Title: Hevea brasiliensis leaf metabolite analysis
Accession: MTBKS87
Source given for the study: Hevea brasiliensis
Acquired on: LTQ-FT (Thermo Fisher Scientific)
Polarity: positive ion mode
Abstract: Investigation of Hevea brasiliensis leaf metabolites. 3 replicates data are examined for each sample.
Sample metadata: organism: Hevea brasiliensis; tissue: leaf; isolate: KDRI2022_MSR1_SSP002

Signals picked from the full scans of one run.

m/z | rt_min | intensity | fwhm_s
541.281 | 38.95 | 1.1e4 | 10
665.221 | 38.95 | 1.1e4 | 8
812.422 | 38.95 | 8.1e3 | 13
405.458 | 38.95 | 5.9e3 | 23
379.039 | 38.98 | 2.6e4 | 13
311.995 | 38.98 | 1.5e4 | 19
304.641 | 38.98 | 1.3e4 | 14
405.208 | 38.98 | 7.7e3 | 13
470.357 | 39.00 | 1.1e4 | 24
785.280 | 39.00 | 7.6e3 | 9
382.029 | 39.00 | 5.9e3 | 14
811.877 | 39.00 | 5.8e3 | 117
661.287 | 39.05 | 8.1e3 | 7
405.206 | 39.07 | 6.9e3 | 17
635.211 | 39.12 | 6.5e3 | 4
382.029 | 39.12 | 5.4e3 | 19
377.041 | 39.14 | 2.9e4 | 21
603.184 | 39.14 | 1.5e4 | 6
821.909 | 39.14 | 1.4e4 | 77
581.202 | 39.14 | 7.7e3 | 10
304.634 | 39.17 | 8.1e3 | 17
405.206 | 39.17 | 6.6e3 | 32
645.292 | 39.19 | 1.0e4 | 10
309.004 | 39.19 | 7.0e3 | 16
649.226 | 39.19 | 5.7e3 | 6
405.447 | 39.22 | 5.3e3 | 21
311.995 | 39.26 | 1.2e4 | 6
605.200 | 39.26 | 8.2e3 | 8
570.325 | 39.31 | 6.1e3 | 30
311.001 | 39.31 | 5.4e3 | 20
304.641 | 39.33 | 1.3e4 | 23
553.596 | 39.33 | 7.5e3 | 23
812.420 | 39.33 | 7.0e3 | 13
405.459 | 39.33 | 6.6e3 | 14
379.039 | 39.36 | 2.5e4 | 26
236.184 | 39.36 | 1.8e4 | 35
470.357 | 39.36 | 1.2e4 | 23
535.197 | 39.36 | 1.1e4 | 9
610.212 | 39.36 | 8.6e3 | 22
311.995 | 39.38 | 1.8e4 | 14
553.262 | 39.43 | 9.2e3 | 27
405.208 | 39.45 | 8.4e3 | 32
810.875 | 39.48 | 3.2e4 | 72
540.947 | 39.48 | 2.0e4 | 49
811.376 | 39.48 | 1.3e4 | 135
625.276 | 39.48 | 1.2e4 | 55
304.634 | 39.48 | 1.2e4 | 43
562.342 | 39.48 | 8.9e3 | 159
405.196 | 39.48 | 8.2e3 | 30
405.459 | 39.48 | 7.0e3 | 29
810.439 | 39.48 | 6.8e3 | 59
1103.703 | 39.48 | 5.9e3 | 29
610.260 | 39.50 | 2.5e4 | 704
611.288 | 39.50 | 2.1e4 | 121
811.403 | 39.50 | 2.0e4 | 148
307.994 | 39.50 | 1.6e4 | 199
304.641 | 39.50 | 1.5e4 | 23
309.991 | 39.50 | 1.2e4 | 186
1139.654 | 39.53 | 6.1e3 | 72
822.410 | 39.53 | 6.0e3 | 78
541.281 | 39.55 | 9.8e3 | 32
249.206 | 39.57 | 7.6e3 | 55
311.995 | 39.60 | 1.4e4 | 30
304.641 | 39.79 | 1.1e4 | 16
405.207 | 39.79 | 6.3e3 | 28
271.188 | 39.86 | 1.5e4 | 23
470.357 | 39.86 | 8.2e3 | 13
818.984 | 39.86 | 5.6e3 | 65
236.184 | 39.99 | 1.6e4 | 9
382.029 | 39.99 | 5.5e3 | 19
379.039 | 40.03 | 1.9e4 | 9
469.354 | 40.06 | 2.3e4 | 7
309.004 | 40.06 | 5.5e3 | 13
311.995 | 40.11 | 1.4e4 | 6
271.188 | 40.11 | 1.3e4 | 9
305.142 | 40.11 | 6.7e3 | 26
311.001 | 40.11 | 5.5e3 | 9
304.641 | 40.18 | 1.2e4 | 20
405.208 | 40.18 | 6.9e3 | 12
405.196 | 40.18 | 6.8e3 | 10
405.459 | 40.18 | 6.7e3 | 13
377.042 | 40.20 | 3.1e4 | 44
469.354 | 40.20 | 2.5e4 | 22
379.039 | 40.20 | 2.3e4 | 15
553.261 | 40.23 | 9.2e3 | 28
271.188 | 40.32 | 1.6e4 | 29
816.987 | 40.32 | 8.6e3 | 95
814.989 | 40.32 | 8.0e3 | 98
1120.730 | 40.32 | 7.1e3 | 32
405.447 | 40.32 | 6.3e3 | 20
405.458 | 40.32 | 5.9e3 | 6
811.920 | 40.35 | 1.9e4 | 14
304.641 | 40.35 | 1.1e4 | 17
304.634 | 40.35 | 8.7e3 | 17
405.208 | 40.35 | 7.9e3 | 13
305.136 | 40.35 | 6.4e3 | 23
382.029 | 40.35 | 6.1e3 | 22
357.179 | 40.35 | 5.7e3 | 7
541.282 | 40.37 | 8.6e3 | 51
309.004 | 40.37 | 7.5e3 | 19
